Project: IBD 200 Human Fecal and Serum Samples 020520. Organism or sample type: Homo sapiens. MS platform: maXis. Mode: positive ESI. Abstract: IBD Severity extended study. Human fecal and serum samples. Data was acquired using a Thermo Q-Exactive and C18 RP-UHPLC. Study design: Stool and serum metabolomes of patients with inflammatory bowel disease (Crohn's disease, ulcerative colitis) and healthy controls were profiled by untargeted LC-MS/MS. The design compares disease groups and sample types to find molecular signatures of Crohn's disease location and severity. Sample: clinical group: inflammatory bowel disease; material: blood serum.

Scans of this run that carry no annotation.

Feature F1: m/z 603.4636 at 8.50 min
[133.085, 6]
[165.932, 5]
[184.075, 6]
[237.109, 6]
[247.089, 5]
[277.150, 5]
[321.210, 90]
[322.208, 14]
[339.221, 100]
[340.227, 9]
[341.228, 5]
[357.232, 22]
[358.229, 9]

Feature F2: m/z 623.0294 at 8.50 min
[125.992, 4]
[289.945, 4]
[291.941, 5]
[331.956, 8]
[351.959, 6]
[353.955, 6]
[393.971, 14]
[413.980, 13]
[415.975, 11]
[416.961, 4]
[455.988, 13]
[457.982, 4]
[475.995, 14]
[477.990, 37]
[478.991, 6]
[540.007, 79]
[541.008, 11]
[558.020, 30]
[559.020, 4]
[623.030, 100]

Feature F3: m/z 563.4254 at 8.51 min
[121.098, 3]
[135.116, 3]
[153.130, 3]
[162.947, 3]
[197.081, 3]
[247.167, 8]
[265.250, 5]
[266.253, 3]
[327.339, 3]
[339.250, 100]
[340.254, 24]
[341.259, 4]
[560.138, 5]
[560.396, 3]
[561.132, 10]
[561.337, 3]
[561.420, 6]
[563.429, 16]

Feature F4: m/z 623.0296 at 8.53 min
[204.971, 4]
[269.940, 4]
[289.946, 5]
[331.959, 4]
[351.959, 5]
[353.953, 5]
[373.964, 5]
[391.976, 4]
[393.972, 20]
[413.979, 13]
[415.971, 12]
[416.956, 6]
[455.988, 15]
[457.979, 6]
[475.995, 19]
[477.992, 37]
[478.990, 5]
[540.006, 92]
[541.010, 13]
[542.011, 6]
[558.011, 29]
[623.031, 100]

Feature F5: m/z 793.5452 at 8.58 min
[86.098, 4]
[89.060, 10]
[133.085, 9]
[145.121, 4]
[146.983, 8]
[147.103, 5]
[164.007, 4]
[177.112, 5]
[183.138, 3]
[184.074, 100]
[185.078, 11]
[233.816, 4]
[365.195, 4]
[542.485, 13]
[543.493, 4]
[602.371, 3]
[666.483, 19]
[667.490, 11]
[725.559, 28]
[726.563, 18]
[727.570, 4]
[779.488, 3]

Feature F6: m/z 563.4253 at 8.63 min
[184.077, 6]
[283.188, 9]
[284.195, 6]
[339.251, 100]
[340.252, 13]
[563.424, 43]

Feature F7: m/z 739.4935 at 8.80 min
[101.059, 6]
[133.084, 7]
[147.100, 9]
[151.087, 7]
[164.007, 38]
[177.114, 9]
[184.071, 6]
[187.113, 6]
[191.128, 10]
[203.171, 9]
[313.274, 6]
[329.870, 6]
[337.267, 6]
[575.507, 10]
[597.482, 13]
[598.488, 8]
[599.503, 10]
[600.508, 6]
[601.521, 100]
[602.519, 37]
[603.524, 11]
[695.454, 7]

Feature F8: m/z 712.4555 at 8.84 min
[89.061, 4]
[133.088, 5]
[147.103, 14]
[148.107, 3]
[219.159, 3]
[247.205, 3]
[249.172, 3]
[268.964, 3]
[315.695, 3]
[316.691, 3]
[454.295, 3]
[575.505, 100]
[576.508, 16]
[597.221, 3]
[644.551, 4]
[652.461, 3]
[653.287, 8]
[654.279, 3]
[675.263, 29]
[676.263, 6]
[697.438, 3]
[710.613, 4]

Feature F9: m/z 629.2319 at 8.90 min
[109.071, 2]
[177.111, 2]
[184.889, 2]
[193.136, 3]
[245.140, 2]
[299.110, 3]
[309.127, 2]
[331.103, 100]
[332.105, 16]
[333.128, 4]
[343.103, 35]
[344.107, 7]
[345.113, 2]
[629.230, 5]

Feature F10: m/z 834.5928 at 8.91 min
[133.084, 7]
[184.073, 68]
[185.078, 8]
[236.237, 30]
[237.243, 8]
[264.268, 23]
[337.160, 5]
[474.469, 15]
[492.477, 100]
[493.486, 48]
[494.478, 6]
[511.487, 5]
[651.220, 6]
[652.578, 5]
[768.484, 5]
[776.590, 9]
[777.596, 7]
[778.515, 7]
[816.585, 12]
[817.577, 5]
[818.573, 5]
[832.593, 5]

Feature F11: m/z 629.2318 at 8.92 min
[87.043, 3]
[89.059, 7]
[195.102, 3]
[209.079, 4]
[221.147, 3]
[304.095, 2]
[331.103, 100]
[332.105, 21]
[333.114, 5]
[343.102, 49]
[344.107, 10]
[591.410, 3]
[629.223, 6]

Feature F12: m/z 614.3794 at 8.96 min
[133.089, 23]
[187.126, 28]
[204.087, 58]
[253.824, 28]
[264.265, 100]
[278.162, 23]
[309.131, 30]
[327.179, 26]
[329.245, 85]
[339.252, 23]
[409.198, 23]
[520.511, 23]
[571.459, 26]
[611.327, 50]
[612.369, 34]
[612.433, 32]

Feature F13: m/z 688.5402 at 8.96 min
[87.043, 7]
[89.060, 17]
[103.074, 7]
[133.085, 8]
[143.109, 6]
[147.101, 6]
[151.082, 5]
[159.136, 5]
[177.113, 13]
[184.073, 100]
[185.077, 11]
[249.174, 5]
[303.808, 5]
[437.470, 5]
[443.238, 5]
[468.923, 5]
[473.283, 7]
[594.880, 5]
[617.035, 5]
[618.968, 6]
[658.409, 6]
[685.421, 5]

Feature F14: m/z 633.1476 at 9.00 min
[90.063, 2]
[101.099, 1]
[104.108, 2]
[123.040, 1]
[133.087, 2]
[191.125, 1]
[208.036, 1]
[223.065, 1]
[225.067, 1]
[226.045, 1]
[267.000, 2]
[282.047, 1]
[285.011, 1]
[291.203, 1]
[299.074, 1]
[343.203, 2]
[356.081, 3]
[357.066, 3]
[358.078, 1]
[359.069, 1]
[508.657, 1]
[633.147, 100]

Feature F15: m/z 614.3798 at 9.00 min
[126.056, 8]
[138.054, 28]
[168.066, 13]
[204.086, 14]
[223.065, 34]
[225.063, 10]
[264.272, 27]
[285.005, 11]
[299.063, 8]
[339.256, 13]
[355.068, 100]
[356.069, 33]
[357.069, 31]
[358.067, 15]
[360.036, 11]
[361.019, 8]
[371.101, 54]
[372.103, 38]
[373.101, 19]
[429.092, 19]
[430.091, 12]
[520.505, 15]

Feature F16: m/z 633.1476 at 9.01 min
[90.983, 1]
[147.103, 1]
[193.097, 1]
[223.062, 1]
[225.064, 2]
[268.006, 1]
[283.063, 1]
[301.060, 1]
[355.070, 2]
[356.072, 3]
[356.886, 1]
[357.066, 4]
[358.068, 2]
[359.021, 1]
[359.061, 2]
[359.210, 1]
[373.101, 1]
[374.108, 1]
[463.346, 1]
[633.148, 100]

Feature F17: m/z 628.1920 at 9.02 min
[73.048, 13]
[149.043, 9]
[177.107, 13]
[216.926, 7]
[223.064, 32]
[225.046, 14]
[266.998, 24]
[281.048, 15]
[282.051, 7]
[285.006, 22]
[286.011, 11]
[299.064, 24]
[331.095, 7]
[341.015, 19]
[355.068, 100]
[356.070, 21]
[357.066, 19]
[359.026, 16]
[371.098, 16]
[372.101, 7]
[429.087, 12]
[625.034, 11]

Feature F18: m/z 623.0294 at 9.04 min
[289.944, 4]
[331.952, 6]
[351.961, 6]
[393.971, 15]
[413.975, 6]
[415.970, 9]
[455.987, 12]
[475.990, 11]
[477.988, 25]
[540.005, 68]
[541.010, 9]
[558.012, 29]
[619.482, 5]
[623.031, 100]

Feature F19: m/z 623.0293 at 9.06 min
[331.955, 7]
[351.961, 4]
[393.969, 14]
[413.975, 10]
[415.975, 7]
[455.986, 13]
[475.991, 16]
[477.987, 26]
[478.975, 4]
[540.004, 72]
[541.006, 9]
[558.012, 20]
[623.028, 100]

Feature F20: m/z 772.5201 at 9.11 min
[89.059, 7]
[120.967, 6]
[125.001, 3]
[133.086, 4]
[147.102, 4]
[158.092, 3]
[164.008, 9]
[177.114, 4]
[184.073, 100]
[185.076, 10]
[186.078, 3]
[631.508, 5]
[635.535, 5]
[719.465, 5]
[729.485, 12]
[730.484, 8]
[768.558, 4]
[769.485, 4]
[769.550, 4]
[769.655, 3]
[770.671, 5]
[772.523, 17]

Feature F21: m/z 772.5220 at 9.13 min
[89.060, 4]
[133.087, 7]
[147.099, 3]
[164.008, 12]
[184.073, 100]
[185.077, 6]
[186.078, 3]
[191.130, 4]
[231.142, 5]
[385.276, 6]
[463.220, 3]
[595.469, 5]
[609.524, 4]
[631.505, 5]
[632.510, 4]
[635.545, 3]
[671.419, 3]
[729.480, 17]
[730.482, 6]
[769.561, 7]
[770.677, 3]
[772.526, 25]

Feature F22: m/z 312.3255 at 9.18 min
[69.072, 12]
[81.070, 8]
[88.075, 5]
[97.103, 5]
[102.091, 7]
[114.091, 5]
[116.107, 9]
[123.079, 5]
[125.096, 5]
[158.154, 10]
[312.325, 100]

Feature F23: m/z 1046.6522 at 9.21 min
[193.117, 5]
[360.322, 9]
[638.469, 6]
[697.525, 11]
[698.540, 10]
[804.547, 10]
[805.570, 8]
[828.555, 5]
[1046.656, 100]

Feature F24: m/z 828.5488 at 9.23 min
[86.097, 13]
[124.999, 6]
[133.085, 6]
[146.981, 17]
[184.074, 100]
[215.147, 5]
[285.174, 6]
[305.975, 9]
[360.322, 10]
[495.303, 7]
[623.499, 11]
[645.483, 64]
[646.486, 31]
[648.521, 5]
[668.646, 6]
[697.528, 6]
[698.523, 9]
[747.006, 6]
[769.476, 71]
[770.478, 28]
[771.494, 12]
[828.547, 84]

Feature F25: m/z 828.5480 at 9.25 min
[86.099, 4]
[89.060, 6]
[133.087, 7]
[146.984, 14]
[184.074, 67]
[189.119, 3]
[244.164, 4]
[305.979, 12]
[360.324, 5]
[445.275, 5]
[495.299, 5]
[623.503, 13]
[645.483, 61]
[646.488, 28]
[647.484, 6]
[650.645, 3]
[668.659, 4]
[697.522, 5]
[769.474, 69]
[770.471, 27]
[771.476, 6]
[828.548, 100]

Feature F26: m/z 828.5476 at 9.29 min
[86.097, 9]
[89.059, 3]
[133.085, 4]
[146.981, 28]
[147.106, 2]
[184.073, 20]
[185.077, 3]
[305.981, 2]
[513.241, 2]
[550.334, 2]
[623.502, 15]
[624.497, 5]
[645.484, 95]
[646.487, 42]
[647.486, 8]
[668.648, 2]
[769.476, 73]
[770.480, 42]
[771.480, 10]
[772.479, 3]
[826.597, 3]
[828.546, 100]

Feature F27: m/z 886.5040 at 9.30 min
[86.100, 6]
[133.085, 6]
[186.123, 7]
[191.127, 5]
[219.149, 5]
[445.283, 5]
[645.480, 14]
[745.463, 7]
[769.474, 22]
[770.477, 21]
[804.541, 5]
[828.549, 100]
[829.428, 8]
[829.551, 43]
[830.548, 24]
[886.512, 14]

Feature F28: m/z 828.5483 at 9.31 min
[86.097, 15]
[133.088, 3]
[146.981, 23]
[162.905, 1]
[184.073, 26]
[305.979, 1]
[306.976, 2]
[513.237, 4]
[514.243, 2]
[623.501, 9]
[624.509, 5]
[625.520, 2]
[645.483, 89]
[646.487, 39]
[647.490, 6]
[648.471, 2]
[650.643, 2]
[668.654, 2]
[769.475, 75]
[770.479, 38]
[771.484, 11]
[828.547, 100]

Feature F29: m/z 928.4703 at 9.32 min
[103.077, 7]
[131.073, 7]
[133.084, 7]
[147.102, 5]
[177.111, 5]
[303.987, 7]
[305.980, 60]
[306.981, 23]
[313.175, 5]
[323.146, 5]
[602.260, 10]
[745.506, 7]
[767.461, 8]
[778.562, 5]
[804.547, 7]
[826.532, 9]
[925.388, 5]
[926.472, 8]
[928.472, 100]

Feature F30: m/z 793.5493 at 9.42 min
[85.102, 4]
[86.099, 5]
[104.104, 4]
[115.116, 4]
[133.087, 13]
[184.073, 100]
[185.075, 14]
[186.078, 6]
[264.268, 5]
[305.975, 5]
[437.274, 4]
[540.475, 5]
[618.619, 4]
[651.534, 77]
[652.532, 47]
[653.540, 9]
[664.465, 7]
[665.469, 10]
[723.539, 13]
[724.546, 6]
[725.560, 6]
[790.584, 4]
